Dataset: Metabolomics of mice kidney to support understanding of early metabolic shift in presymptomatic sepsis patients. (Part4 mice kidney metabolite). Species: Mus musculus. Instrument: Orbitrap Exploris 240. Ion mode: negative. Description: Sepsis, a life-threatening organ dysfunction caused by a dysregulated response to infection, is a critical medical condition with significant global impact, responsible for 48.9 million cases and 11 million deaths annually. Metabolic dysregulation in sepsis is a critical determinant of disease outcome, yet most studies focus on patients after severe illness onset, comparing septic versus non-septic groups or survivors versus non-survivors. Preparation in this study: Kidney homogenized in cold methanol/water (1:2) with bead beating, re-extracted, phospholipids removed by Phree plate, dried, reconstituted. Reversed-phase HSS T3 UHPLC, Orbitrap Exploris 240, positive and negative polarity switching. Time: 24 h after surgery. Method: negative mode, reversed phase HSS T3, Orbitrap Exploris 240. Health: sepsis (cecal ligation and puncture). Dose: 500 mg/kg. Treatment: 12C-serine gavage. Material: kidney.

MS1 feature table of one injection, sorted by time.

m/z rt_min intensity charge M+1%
238.875 4.12 1.2e5 - -
189.871 4.12 1.2e5 - -
293.885 4.12 1.1e5 - -
265.890 4.12 9.8e4 - -
213.873 4.12 9.5e4 - -
101.941 4.13 1.9e5 1 5
123.902 4.13 1.7e5 - -
303.913 4.13 1.1e5 - -
248.904 4.13 1.0e5 - -
275.918 4.13 9.6e4 - -
656.715 4.13 8.3e4 1 25
116.929 4.15 3.1e5 - -
342.997 4.15 2.4e5 - -
143.935 4.15 1.8e5 - -
254.952 4.15 1.7e5 - -
389.003 4.15 1.3e5 - -
256.949 4.15 1.1e5 - -
332.969 4.15 9.4e4 - -
264.981 4.16 3.3e5 - -
596.881 4.16 1.2e5 1 28
370.161 4.16 1.2e5 1 16
266.978 4.16 9.3e4 - -
433.948 4.18 4.9e5 1 24
166.051 4.18 3.2e5 1 10
273.015 4.18 1.1e5 - -
387.943 4.19 1.2e5 1 21
350.070 4.20 5.1e5 1 18
265.989 4.20 4.7e5 1 9
377.151 4.20 3.1e5 1 14
519.038 4.20 2.4e5 1 34
130.087 4.20 2.1e5 - -
481.165 4.20 2.0e5 1 21
462.240 4.20 1.7e5 1 14
489.198 4.20 1.7e5 1 22
213.010 4.20 1.5e5 - -
255.960 4.20 1.4e5 - -
369.115 4.20 1.1e5 - -
767.060 4.20 1.0e5 1 40
508.184 4.20 1.0e5 1 20
257.957 4.20 9.8e4 1 13
314.114 4.20 9.0e4 1 13
401.198 4.20 9.0e4 1 35
87.925 4.20 8.9e4 - -
232.028 4.20 8.2e4 - -
507.037 4.20 8.1e4 - -
284.025 4.21 4.6e5 1 11
358.103 4.21 4.3e5 1 14
852.300 4.21 3.6e5 1 35
220.991 4.21 3.5e5 1 5
559.181 4.21 2.4e5 1 27
317.021 4.21 2.0e5 1 19
404.109 4.21 1.9e5 1 14
363.107 4.21 1.8e5 1 14
306.080 4.21 1.6e5 1 18
937.389 4.21 1.5e5 1 51
681.971 4.21 1.5e5 - -
608.121 4.21 1.2e5 1 31
89.941 4.21 1.2e5 - -
421.948 4.21 9.3e4 - -
722.213 4.21 8.6e4 1 36
443.193 4.21 8.2e4 1 22
248.023 4.21 8.1e4 - -
103.920 4.22 1.3e5 - -
229.025 4.22 8.3e4 - -
319.036 4.22 7.9e4 - -
428.086 4.23 3.3e5 1 20
219.081 4.23 2.9e5 - -
403.087 4.23 1.6e5 1 24
317.998 4.23 1.1e5 - -
377.089 4.23 1.1e5 1 19
373.076 4.23 8.9e4 - -
419.082 4.23 8.8e4 - -
474.092 4.24 5.2e5 1 19
321.015 4.24 2.1e5 1 14
235.076 4.24 2.0e5 - -
464.063 4.24 7.8e4 - -
102.949 4.25 3.0e5 - -
342.997 4.25 2.3e5 - -
447.131 4.25 1.8e5 1 21
389.003 4.25 1.2e5 1 11
362.042 4.26 1.5e5 1 14
352.013 4.26 1.4e5 - -
116.929 4.28 2.4e5 - -
341.984 4.28 1.5e5 - -
360.062 4.29 2.8e5 1 13
233.930 4.29 1.5e5 - -
179.936 4.29 9.8e4 - -
365.043 4.29 9.6e4 - -
350.033 4.29 8.1e4 - -
274.973 4.30 4.7e5 1 10
130.051 4.30 4.5e5 1 5
234.956 4.30 2.3e5 - -
264.945 4.30 1.7e5 - -
279.954 4.30 1.7e5 - -
88.040 4.30 1.4e5 - -
239.903 4.30 1.2e5 - -
136.028 4.30 1.1e5 - -
325.959 4.30 1.1e5 - -
73.029 4.32 2.0e5 - -
241.884 4.33 2.3e5 1 15
251.913 4.33 1.9e5 1 22
261.942 4.33 1.6e5 - -
359.157 4.33 8.8e4 - -
157.014 4.34 5.2e5 1 6
100.934 4.36 2.4e5 - -
116.929 4.36 2.1e5 - -
144.923 4.36 8.0e4 - -
197.808 4.36 8.0e4 - -
197.902 4.37 2.4e5 - -
207.837 4.37 2.2e5 - -
205.840 4.37 2.1e5 - -
352.100 4.37 1.4e5 - -
229.874 4.37 1.3e5 - -
307.856 4.37 1.1e5 - -
303.913 4.37 9.4e4 - -
199.899 4.37 9.2e4 - -
238.875 4.37 8.8e4 - -
343.235 4.37 8.6e4 - -
248.904 4.37 8.5e4 - -
223.902 4.37 8.2e4 - -
161.850 4.37 8.1e4 - -
163.847 4.37 8.0e4 - -
162.839 4.38 2.0e5 - -
160.842 4.38 1.9e5 - -
132.868 4.38 1.9e5 - -
134.865 4.38 1.3e5 - -
219.845 4.38 1.3e5 - -
336.859 4.38 1.1e5 - -
126.881 4.38 1.1e5 - -
511.792 4.38 1.0e5 1 22
221.947 4.38 9.9e4 - -
180.900 4.38 9.6e4 - -
136.910 4.38 9.4e4 - -
221.842 4.38 9.4e4 - -
170.871 4.38 8.9e4 - -
341.984 4.39 2.4e5 - -
137.036 4.39 1.7e5 - -
343.981 4.39 1.3e5 - -
395.241 4.39 1.2e5 - -
362.041 4.40 2.5e5 - -
315.204 4.40 1.9e5 - -
352.013 4.40 1.5e5 - -
343.994 4.40 9.9e4 1 21
524.134 4.40 9.6e4 - -
218.067 4.41 5.0e5 - -
331.112 4.41 4.6e5 - -
244.130 4.41 4.2e5 1 8
632.179 4.41 2.4e5 - -
497.110 4.41 2.0e5 1 18
633.184 4.41 1.6e5 - -
218.117 4.41 1.6e5 - -
488.158 4.41 1.4e5 - -
487.081 4.41 1.2e5 - -
317.044 4.41 1.1e5 - -
185.947 4.41 1.1e5 - -
370.994 4.41 8.9e4 - -
452.112 4.41 8.2e4 - -
582.280 4.43 4.5e5 - -
367.000 4.43 4.2e5 1 21
461.065 4.43 4.2e5 1 25
506.063 4.43 4.0e5 1 22
596.134 4.43 3.7e5 - -
325.997 4.43 3.5e5 1 15
460.057 4.43 3.1e5 - -
191.020 4.43 2.9e5 - -
232.931 4.43 2.8e5 1 17
188.941 4.43 2.4e5 1 15
483.928 4.43 2.4e5 1 37
383.122 4.43 1.9e5 - -
451.036 4.43 1.9e5 - -
229.937 4.43 1.5e5 - -
331.162 4.43 1.5e5 1 14
641.131 4.43 1.3e5 - -
215.104 4.43 1.2e5 - -
157.931 4.43 1.2e5 - -
243.099 4.43 1.1e5 - -
262.989 4.43 1.1e5 - -
288.120 4.43 1.1e5 - -
143.952 4.43 1.1e5 - -
133.014 4.43 9.6e4 - -
334.005 4.43 9.5e4 - -
175.942 4.43 9.2e4 - -
437.922 4.43 8.0e4 - -
302.136 4.44 5.8e5 - -
336.168 4.44 5.7e5 1 13
324.989 4.44 4.7e5 - -
381.189 4.44 1.7e5 - -
305.939 4.44 1.1e5 - -
346.125 4.44 9.0e4 - -
708.380 4.45 3.4e5 2 67
315.968 4.45 1.1e5 - -
231.099 4.46 2.5e5 1 10
213.088 4.46 1.4e5 - -
349.988 4.46 8.3e4 - -
219.081 4.47 5.7e5 1 7
653.317 4.47 2.8e5 1 38
343.210 4.47 1.7e5 - -
267.146 4.48 3.5e5 1 14
308.162 4.48 2.9e5 - -
318.131 4.48 1.9e5 - -
364.003 4.48 1.5e5 1 12
306.008 4.48 1.3e5 - -
353.974 4.48 1.3e5 - -
343.946 4.48 1.2e5 - -
341.984 4.48 1.1e5 - -
316.036 4.48 1.1e5 - -
215.868 4.49 4.1e5 - -
125.873 4.49 3.9e5 - -
217.866 4.49 2.6e5 - -
127.870 4.49 2.6e5 - -
352.100 4.49 1.6e5 - -
197.902 4.49 1.5e5 - -
229.874 4.49 1.4e5 - -
136.910 4.49 1.1e5 - -
126.881 4.49 1.1e5 - -
180.900 4.49 1.1e5 - -
170.871 4.49 9.1e4 - -
164.836 4.49 8.2e4 - -
263.023 4.51 3.5e5 - -
162.839 4.51 2.9e5 - -
132.868 4.51 2.3e5 - -
134.865 4.51 1.5e5 - -
219.845 4.51 1.3e5 - -
205.840 4.51 1.2e5 - -
207.837 4.51 1.2e5 - -
354.178 4.51 1.2e5 - -
258.182 4.51 1.2e5 - -
155.874 4.51 1.1e5 - -
221.842 4.51 8.8e4 - -
157.872 4.51 8.4e4 - -
185.963 4.52 3.1e5 - -
250.911 4.52 1.4e5 - -
259.999 4.53 2.8e5 - -
215.073 4.53 2.7e5 - -
193.944 4.53 2.4e5 - -
203.973 4.53 2.2e5 - -
219.009 4.53 2.0e5 - -
277.086 4.53 2.0e5 - -
305.921 4.53 1.3e5 - -
315.950 4.53 1.2e5 - -
260.940 4.53 1.2e5 - -
231.899 4.53 1.1e5 - -
192.936 4.53 9.6e4 - -
260.125 4.53 9.5e4 - -
235.938 4.53 8.2e4 - -
247.093 4.53 8.1e4 - -
287.916 4.53 7.9e4 - -
195.941 4.53 7.9e4 - -
429.247 4.55 3.1e5 - -
684.428 4.55 9.5e4 - -
387.225 4.55 8.1e4 - -
244.130 4.55 7.8e4 - -
574.309 4.56 2.1e5 2 63
276.899 4.56 7.8e4 - -
296.956 4.57 2.7e5 - -
313.959 4.57 2.5e5 - -
402.984 4.57 1.6e5 - -
152.023 4.57 1.5e5 - -
337.960 4.57 1.2e5 - -
250.951 4.57 1.1e5 - -
279.954 4.57 9.4e4 - -
303.930 4.57 8.7e4 - -
286.928 4.57 8.5e4 - -
325.042 4.57 7.9e4 - -
248.925 4.59 1.4e5 - -
250.922 4.59 1.0e5 - -
295.094 4.60 3.9e5 - -
308.125 4.60 3.1e5 - -
759.439 4.60 2.8e5 1 46
345.214 4.60 2.0e5 - -
381.214 4.60 1.4e5 - -
115.040 4.60 1.1e5 - -
281.114 4.61 6.0e5 1 14
407.052 4.61 3.7e5 1 14
551.295 4.61 2.6e5 - -
403.904 4.61 2.1e5 1 14
356.000 4.61 2.0e5 - -
187.109 4.61 2.0e5 - -
383.990 4.61 1.6e5 - -
302.045 4.61 1.5e5 - -
111.020 4.61 1.5e5 - -
357.997 4.61 1.5e5 - -
366.028 4.61 1.1e5 - -
376.057 4.61 9.7e4 - -
372.225 4.61 8.5e4 - -
89.024 4.62 5.3e5 - -
202.079 4.62 3.8e5 1 18
200.056 4.62 3.0e5 - -
342.987 4.62 2.4e5 - -
540.044 4.62 2.3e5 - -
359.031 4.62 2.1e5 - -
576.020 4.62 1.9e5 - -
129.019 4.62 1.1e5 - -
371.921 4.62 9.5e4 - -
385.989 4.62 8.1e4 - -
231.099 4.63 3.4e5 - -
347.109 4.63 2.3e5 1 17
463.150 4.63 2.1e5 - -
329.220 4.64 3.0e5 - -
364.003 4.64 1.3e5 - -
343.946 4.64 1.1e5 - -
353.974 4.64 1.0e5 - -
136.863 4.64 8.1e4 - -
405.163 4.65 1.5e5 - -
185.963 4.65 9.2e4 - -
276.102 4.66 2.6e5 - -
344.031 4.66 2.1e5 - -
369.979 4.66 1.6e5 - -
334.003 4.66 1.5e5 - -
345.039 4.66 1.4e5 - -
371.976 4.66 1.0e5 - -
259.094 4.67 4.0e5 - -
371.082 4.67 1.3e5 - -
361.173 4.67 1.3e5 - -
371.241 4.67 1.0e5 - -
386.241 4.67 8.5e4 - -
487.252 4.67 8.1e4 - -
403.068 4.68 4.1e5 1 17
372.139 4.68 3.8e5 - -
393.040 4.68 3.2e5 - -
383.011 4.68 2.7e5 - -
358.071 4.68 1.5e5 - -
385.007 4.68 1.4e5 - -
395.036 4.68 1.1e5 - -
159.030 4.68 9.6e4 - -
360.071 4.68 8.5e4 - -
652.343 4.70 4.5e5 1 39
231.099 4.70 3.1e5 1 9
187.072 4.70 2.0e5 - -
345.091 4.70 1.5e5 - -
316.115 4.70 8.1e4 - -
162.839 4.71 3.4e5 - -
332.146 4.71 1.4e5 - -
155.874 4.71 1.3e5 - -
319.987 4.71 9.9e4 - -
330.016 4.71 8.9e4 - -
172.868 4.71 8.0e4 - -
793.433 4.72 4.9e5 2 77
237.934 4.72 2.0e5 - -
247.962 4.72 1.8e5 - -
227.905 4.72 1.8e5 - -
229.874 4.72 1.7e5 - -
229.902 4.72 1.1e5 - -
851.448 4.72 8.7e4 - -
207.837 4.73 1.8e5 - -
285.910 4.73 1.2e5 - -
256.955 4.73 8.8e4 - -
243.968 4.73 8.0e4 - -
161.046 4.74 6.0e5 1 9
249.934 4.74 3.8e5 - -
160.842 4.74 3.3e5 - -
201.088 4.74 3.2e5 1 12
382.173 4.74 1.5e5 - -
259.962 4.74 1.5e5 - -
566.306 4.74 1.2e5 - -
164.836 4.74 1.2e5 - -
251.931 4.74 1.1e5 - -
128.878 4.74 9.6e4 - -
143.035 4.74 8.1e4 - -
89.024 4.75 5.9e5 - -
249.091 4.75 4.1e5 - -
102.949 4.75 2.7e5 - -
331.060 4.75 2.2e5 - -
321.031 4.75 1.8e5 - -
333.060 4.75 1.5e5 - -
408.202 4.75 1.3e5 - -
372.225 4.75 1.1e5 - -
418.231 4.75 8.2e4 - -
552.166 4.76 4.5e5 - -
516.189 4.76 2.9e5 1 36
345.128 4.76 2.4e5 - -
316.151 4.76 2.1e5 1 14
359.993 4.76 1.4e5 - -
320.023 4.76 1.3e5 - -
330.052 4.76 1.3e5 - -
314.058 4.76 1.2e5 - -
379.006 4.76 9.8e4 - -
373.173 4.78 9.2e4 - -
298.070 4.79 2.0e5 - -
301.131 4.80 4.6e5 1 31
231.099 4.80 2.6e5 - -
274.141 4.81 2.4e5 1 12
673.317 4.81 2.1e5 - -
461.909 4.81 1.3e5 - -
338.183 4.81 1.2e5 - -
463.906 4.81 8.8e4 - -
318.167 4.81 8.5e4 - -
194.049 4.81 7.9e4 - -
132.868 4.82 2.6e5 - -
396.189 4.82 2.5e5 - -
346.162 4.82 1.5e5 1 16
317.099 4.82 1.3e5 - -
187.861 4.82 9.3e4 - -
286.188 4.83 2.2e5 1 10
374.157 4.83 8.9e4 - -
886.465 4.83 7.9e4 2 95
125.873 4.85 5.8e5 - -
100.934 4.85 4.3e5 - -
217.866 4.85 4.3e5 - -
127.870 4.85 4.1e5 - -
